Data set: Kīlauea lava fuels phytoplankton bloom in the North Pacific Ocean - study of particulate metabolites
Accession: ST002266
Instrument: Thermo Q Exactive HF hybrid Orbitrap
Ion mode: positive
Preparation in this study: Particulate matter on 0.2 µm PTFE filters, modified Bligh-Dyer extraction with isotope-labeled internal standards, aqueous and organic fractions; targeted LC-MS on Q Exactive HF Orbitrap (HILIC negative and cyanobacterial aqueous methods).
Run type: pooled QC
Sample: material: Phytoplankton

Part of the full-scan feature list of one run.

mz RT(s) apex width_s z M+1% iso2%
131.035 791 3.8e4 8 - - -
222.621 791 3.6e4 4 - - -
218.937 792 4.6e4 133 - - -
200.008 792 7.1e5 483 - - -
214.986 792 5.2e4 16 - - -
95.050 793 4.3e4 3 - - -
111.538 794 3.1e4 6 - - -
214.943 794 3.6e5 398 - - -
94.546 794 1.3e5 9 - - -
199.008 794 3.1e4 10 - - -
111.522 795 3.9e4 12 - - -
156.991 796 9.9e4 42 - - -
209.077 797 5.1e4 11 - - -
111.021 797 3.6e5 6 - - -
131.035 797 3.9e4 2 - - -
103.956 798 2.5e5 18 - - -
95.050 798 5.9e4 4 - - -
144.533 798 3.1e4 3 - - -
94.547 799 1.2e5 7 - - -
214.986 800 5.3e4 9 - - -
95.049 801 4.8e4 2 - - -
218.157 801 3.2e4 15 - - -
94.547 802 1.1e5 5 - - -
222.621 802 4.0e4 9 - - -
131.035 802 3.9e4 3 - - -
201.011 803 5.7e4 233 - - -
102.043 803 3.1e4 7 - - -
95.050 804 5.0e4 3 - - -
111.021 805 3.7e5 6 - - -
111.522 805 4.3e4 2 - - -
111.538 805 3.3e4 14 - - -
188.563 805 7.6e4 23 - - -
131.035 805 4.4e4 6 - - -
95.049 806 5.6e4 2 - - -
102.092 806 9.1e4 13 - - -
95.050 807 5.3e4 4 - - -
91.030 808 1.5e5 11 - - -
144.968 808 3.3e4 10 - - -
124.041 809 6.0e4 18 - - -
94.546 809 1.3e5 16 - - -
419.316 810 3.9e4 8 - - -
400.771 810 3.0e4 29 - - -
197.020 811 3.8e4 6 - - -
111.021 812 3.7e5 4 - - -
131.035 813 3.6e4 4 - - -
103.956 814 2.4e5 4 - - -
95.050 814 5.2e4 5 - - -
91.030 814 1.4e5 16 - - -
222.619 815 4.3e4 30 - - -
111.021 815 3.7e5 3 - - -
197.020 816 3.7e4 3 - - -
145.434 816 3.2e4 5 - - -
144.533 816 3.1e4 7 - - -
94.547 816 1.2e5 15 - - -
111.522 816 3.6e4 5 - - -
131.035 816 3.6e4 6 - - -
111.021 818 3.5e5 6 - - -
105.045 818 1.2e5 60 - - -
197.020 819 3.1e4 2 - - -
95.050 819 5.3e4 9 - - -
103.956 820 2.6e5 5 - - -
111.021 823 3.6e5 1 - - -
111.522 823 3.7e4 5 - - -
222.621 824 3.3e4 3 - - -
197.020 825 3.6e4 7 - - -
95.050 826 4.1e4 2 - - -
131.035 826 3.7e4 7 - - -
103.956 828 2.6e5 9 - - -
494.320 828 1.0e5 3 1 37 -
477.293 828 9.7e4 3 1 35 -
111.021 828 3.4e5 2 - - -
233.872 828 1.9e5 309 - - -
199.054 828 4.1e4 17 - - -
91.030 829 1.3e5 3 - - -
197.020 829 3.6e4 9 - - -
111.522 830 3.4e4 7 - - -
111.021 831 3.7e5 4 - - -
94.546 831 1.2e5 11 - - -
95.050 831 5.2e4 3 - - -
91.030 831 1.4e5 2 - - -
124.041 831 3.9e4 6 - - -
105.045 832 1.2e5 6 - - -
144.968 833 3.8e4 63 - - -
531.408 834 1.0e5 3 1 27 -
216.940 835 2.5e5 406 - - -
111.021 835 3.3e5 1 - - -
91.030 836 1.4e5 8 - - -
131.035 837 3.9e4 13 - - -
144.533 837 3.1e4 15 - - -
111.021 837 3.8e5 2 - - -
95.050 837 4.6e4 4 - - -
124.041 838 4.5e4 9 - - -
111.021 838 3.5e5 2 - - -
218.157 842 4.2e4 16 - - -
197.020 842 3.5e4 10 - - -
95.050 842 4.4e4 4 - - -
131.035 843 3.1e4 2 - - -
509.504 843 7.9e4 3 1 34 -
670.468 843 3.6e4 3 1 44 -
94.546 845 1.2e5 16 - - -
91.030 846 1.2e5 2 - - -
111.021 846 3.6e5 8 - - -
131.035 847 3.0e4 4 - - -
222.620 848 4.0e4 5 - - -
111.021 849 3.4e5 5 - - -
124.041 849 4.2e4 12 - - -
91.030 849 1.2e5 2 - - -
94.546 849 1.1e5 5 - - -
537.536 850 5.8e4 16 - - -
197.020 850 3.2e4 3 - - -
91.030 851 1.4e5 2 - - -
95.050 851 4.2e4 6 - - -
111.021 854 3.4e5 2 - - -
231.875 854 1.9e5 300 - - -
95.050 854 5.0e4 3 - - -
91.030 855 1.3e5 6 - - -
94.546 855 1.2e5 2 - - -
124.041 856 4.7e4 21 - - -
222.620 856 4.1e4 11 - - -
111.522 856 3.6e4 5 - - -
111.021 857 3.7e5 2 - - -
536.166 857 2.4e5 3 1 44 23
95.050 857 4.8e4 3 - - -
94.546 858 1.3e5 9 - - -
144.533 858 3.2e4 3 - - -
111.538 859 3.5e4 14 - - -
95.050 861 4.4e4 2 - - -
111.021 862 3.3e5 3 - - -
111.522 863 4.1e4 10 - - -
235.869 863 6.0e4 248 - - -
92.037 864 4.7e5 434 - - -
91.030 864 1.4e5 7 - - -
95.050 864 5.0e4 8 - - -
698.499 864 3.4e4 3 1 49 -
105.045 865 1.2e5 34 - - -
222.619 865 3.9e4 9 - - -
559.518 865 1.1e5 3 - - -
582.593 865 8.2e4 3 1 33 -
306.765 866 3.3e4 83 - - -
91.030 866 1.4e5 2 - - -
560.521 866 3.6e4 3 - - -
547.400 867 4.9e4 3 1 36 -
111.522 867 3.7e4 7 - - -
351.786 867 3.1e4 128 - - -
94.546 868 1.2e5 2 - - -
104.037 868 5.6e4 282 - - -
105.045 869 1.2e5 15 - - -
91.030 869 1.4e5 5 - - -
111.021 870 3.5e5 3 - - -
94.546 870 1.1e5 5 - - -
102.128 872 3.4e5 1 - - -
293.827 873 5.5e4 166 - - -
111.021 873 3.1e5 1 - - -
565.567 873 5.9e4 16 1 41 -
144.533 873 3.1e4 14 - - -
91.030 874 1.2e5 2 - - -
124.041 874 3.9e4 33 - - -
347.792 874 3.1e4 92 - - -
111.021 875 3.2e5 6 - - -
95.050 875 3.5e4 7 - - -
111.522 877 3.5e4 4 - - -
124.043 877 3.3e4 3 - - -
91.030 877 1.4e5 4 - - -
520.437 878 6.3e4 3 1 36 -
289.833 879 8.3e4 221 - - -
512.504 879 7.3e4 5 1 43 -
94.546 880 1.2e5 17 - - -
291.830 880 1.0e5 202 - - -
111.522 880 3.2e4 3 - - -
91.030 881 1.3e5 3 - - -
144.996 881 3.9e4 57 - - -
95.049 884 3.0e4 5 - - -
144.968 884 3.9e4 16 - - -
111.021 885 2.8e5 2 - - -
105.045 885 1.1e5 9 - - -
610.184 885 6.0e4 3 1 62 33
610.625 887 6.6e4 5 1 43 -
91.030 887 1.3e5 2 - - -
587.549 888 9.0e4 5 1 39 -
94.546 888 1.0e5 10 - - -
111.522 888 3.3e4 15 - - -
91.030 889 1.3e5 3 - - -
409.745 889 3.3e4 66 - - -
95.049 889 3.2e4 2 - - -
308.762 890 5.1e4 121 - - -
111.021 891 3.1e5 8 - - -
95.050 891 3.2e4 5 - - -
132.056 892 4.2e4 129 - - -
94.547 892 1.1e5 8 - - -
216.096 893 5.3e4 12 - - -
105.045 893 1.2e5 6 - - -
680.480 894 2.7e5 3 1 46 10
708.512 894 2.3e5 3 1 53 14
685.436 894 3.9e4 3 - - -
94.546 895 1.1e5 6 - - -
91.030 895 1.5e5 6 - - -
144.996 895 4.2e4 14 - - -
216.096 897 4.9e4 13 - - -
91.030 898 1.3e5 3 - - -
310.760 899 3.6e4 109 - - -
91.030 901 1.4e5 3 - - -
111.021 901 3.1e5 5 - - -
105.045 903 1.1e5 12 - - -
407.748 905 4.4e4 94 - - -
222.619 906 3.2e4 23 - - -
593.598 908 2.5e5 6 1 40 -
105.045 909 1.2e5 6 - - -
94.546 910 1.1e5 13 - - -
144.996 911 3.2e4 6 - - -
94.546 913 1.1e5 11 - - -
349.789 914 4.2e4 90 - - -
540.535 915 6.7e4 7 - - -
111.021 915 2.5e5 3 - - -
91.030 915 1.3e5 14 - - -
95.050 916 3.5e4 5 - - -
94.546 917 1.1e5 5 - - -
105.045 918 1.3e5 7 - - -
91.030 919 1.3e5 5 - - -
144.996 919 3.2e4 4 - - -
94.546 920 1.2e5 10 - - -
750.407 920 6.0e4 4 1 55 38
111.021 920 2.6e5 1 - - -
111.021 922 2.7e5 7 - - -
107.061 923 3.3e4 287 - - -
103.956 923 2.9e5 201 - - -
105.045 924 1.1e5 5 - - -
106.053 925 5.4e4 245 - - -
123.046 927 7.7e4 35 - - -
94.547 928 1.0e5 10 - - -
111.021 930 2.6e5 4 - - -
105.045 930 1.1e5 4 - - -
91.030 930 1.4e5 116 - - -
94.546 930 8.9e4 5 - - -
105.045 932 1.1e5 6 - - -
111.021 933 2.0e5 1 - - -
164.921 934 6.7e4 135 - - -
719.058 934 3.8e4 175 - - -
133.064 935 3.5e4 217 - - -
111.021 935 2.1e5 3 - - -
144.968 936 3.7e4 29 - - -
184.030 938 7.3e4 398 - - -
314.779 939 3.1e4 89 - - -
105.045 939 1.1e5 3 - - -
94.546 941 1.3e5 18 - - -
105.045 941 1.1e5 1 - - -
722.017 942 4.9e4 181 - - -
114.559 943 1.8e5 206 - - -
722.978 943 4.6e4 203 - - -
256.821 943 3.1e4 103 - - -
105.045 944 1.1e5 4 - - -
111.021 944 2.2e5 8 - - -
720.020 944 7.6e4 199 - - -
216.096 945 5.8e4 52 - - -
196.865 945 4.4e4 141 - - -
182.027 945 3.9e4 24 - - -
568.567 945 3.6e4 8 1 45 -
105.045 946 1.1e5 3 - - -
152.057 947 5.0e4 212 - - -
341.009 949 3.4e4 174 - - -
343.006 950 5.5e4 200 - - -
111.021 951 2.2e5 14 - - -
275.853 951 3.2e4 114 - - -
714.028 953 4.9e4 192 - - -
713.067 953 1.6e5 213 - - -
115.557 955 3.3e4 61 - - -
94.546 956 1.2e5 32 - - -
720.981 956 4.4e4 137 - - -
715.064 957 1.4e5 202 - - -
198.862 957 4.3e4 118 - - -
215.897 957 3.5e4 127 - - -
200.962 958 4.0e4 128 - - -
338.050 959 5.4e4 178 - - -
716.026 960 8.1e4 209 - - -
105.045 960 1.1e5 4 - - -
144.968 961 3.2e4 18 - - -
105.045 961 1.1e5 4 - - -
111.021 963 1.9e5 58 - - -
711.070 964 1.4e5 211 - - -
718.023 964 9.8e4 208 - - -
224.988 964 3.9e4 254 - - -
709.073 965 7.8e4 195 - - -
105.045 966 1.0e5 2 - - -
105.045 967 1.1e5 1 - - -
105.045 969 9.8e4 2 - - -
354.932 969 5.7e4 224 - - -
94.547 971 1.0e5 7 - - -
144.968 972 3.1e4 6 - - -
105.045 974 1.1e5 3 - - -
340.047 974 4.5e4 194 - - -
94.546 975 1.0e5 43 - - -
345.003 980 4.8e4 180 - - -
248.170 981 4.3e4 208 - - -
105.045 981 1.0e5 6 - - -
297.936 981 6.3e4 81 - - -
314.868 981 3.4e4 65 - - -
144.968 982 3.4e4 10 - - -
336.053 982 3.0e4 172 - - -
217.894 983 3.5e4 124 - - -
717.061 984 8.1e4 200 - - -
724.975 985 3.7e4 189 - - -
194.010 985 5.6e4 184 - - -
198.965 987 5.4e4 151 - - -
105.045 989 9.8e4 64 - - -
216.096 991 4.0e4 25 - - -
144.996 992 3.2e4 21 - - -
196.007 995 4.5e4 119 - - -
144.996 1010 3.1e4 25 - - -
144.968 1011 3.8e4 18 - - -
94.547 1018 7.1e4 49 - - -
94.547 1023 7.0e4 10 - - -
94.546 1027 6.7e4 6 - - -
94.546 1032 7.0e4 3 - - -
216.096 1035 3.5e4 41 - - -
104.107 1035 1.5e5 116 - - -
281.958 1037 3.1e4 54 - - -
94.546 1037 5.2e4 8 - - -
144.996 1037 3.4e4 5 - - -
110.522 1039 5.9e4 3 - - -
144.890 1041 4.1e4 3 - - -
145.073 1041 3.2e4 3 - - -
110.522 1043 4.4e4 24 - - -
144.996 1044 3.4e4 2 - - -
144.968 1045 3.4e4 13 - - -
94.546 1047 4.9e4 32 - - -
169.089 1048 3.6e4 60 - - -
103.956 1050 2.8e5 24 - - -
144.997 1052 3.2e4 3 - - -
250.988 1053 6.2e4 163 - - -
144.968 1056 3.3e4 2 - - -
225.196 1061 6.9e4 130 - - -
179.064 1061 4.8e4 105 - - -
812.993 1061 3.2e4 76 - - -
199.180 1061 1.3e5 18 1 13 -
187.126 1061 1.1e5 18 1 10 -
144.138 1061 8.1e4 25 - - -
198.185 1061 6.7e4 18 1 13 25
101.079 1061 5.8e4 74 - - -
140.143 1061 5.6e4 19 - - -
128.107 1061 3.8e4 19 - - -
134.097 1061 3.2e4 19 - - -
231.116 1061 3.1e4 18 - - -
228.232 1062 6.7e4 15 1 16 -
309.131 1062 5.1e4 52 - - -
216.096 1062 3.2e4 12 - - -
186.185 1062 6.1e4 18 - - -
174.128 1062 5.5e4 224 - - -
103.956 1064 3.3e5 11 - - -
396.716 1064 4.1e4 44 - - -
347.961 1066 3.1e4 175 - - -
110.072 1066 9.3e4 2 - - -
113.071 1066 9.0e4 2 - - -
126.103 1066 5.8e4 2 - - -
96.922 1066 4.6e4 141 - - -
162.907 1067 5.8e4 58 - - -
144.968 1067 3.4e4 8 - - -
223.897 1068 7.6e4 45 - - -
298.787 1068 5.5e4 100 - - -
296.790 1068 5.1e4 98 - - -
173.078 1068 4.2e4 62 - - -
110.522 1068 3.8e4 3 - - -
203.934 1068 4.8e4 46 - - -
171.100 1069 3.3e4 81 - - -
460.269 1069 3.2e4 50 - - -
365.136 1069 5.8e4 31 - - -
110.522 1069 3.7e4 2 - - -
136.022 1071 1.5e5 38 - - -
262.926 1071 6.9e4 34 - - -
110.072 1071 5.9e4 2 - - -
126.103 1071 5.8e4 2 - - -
113.071 1071 5.7e4 2 - - -
138.907 1071 3.6e4 174 - - -
282.279 1071 3.1e4 77 - - -
218.157 1071 5.3e4 65 - - -
110.522 1071 4.1e4 2 - - -
442.931 1071 3.2e4 47 - - -
221.900 1072 2.3e5 59 - - -
144.532 1072 3.5e4 3 - - -
145.433 1072 3.3e4 6 - - -
144.968 1073 4.2e4 9 - - -
110.522 1073 3.7e4 3 - - -
145.979 1074 1.7e5 478 - - -
415.212 1074 3.2e4 90 - - -
158.998 1074 3.4e4 30 - - -
200.147 1074 5.5e5 85 1 11 -
158.154 1074 9.4e4 160 - - -
147.977 1075 7.6e4 370 - - -
110.522 1075 4.4e4 3 - - -
107.967 1076 4.3e4 26 - - -
126.103 1076 3.5e4 1 - - -
170.096 1077 2.3e5 127 - - -
105.954 1077 1.6e5 265 - - -
425.287 1077 1.3e5 85 - - -
190.902 1077 6.2e4 23 - - -
147.984 1077 4.6e5 514 - - -
103.956 1077 4.0e5 12 - - -
398.713 1077 4.7e4 47 - - -
147.079 1078 1.4e5 1 - - -
102.055 1078 1.1e5 1 - - -
113.084 1079 2.7e5 2 - - -
139.953 1079 1.8e5 2 - - -
167.154 1079 9.6e4 2 - - -
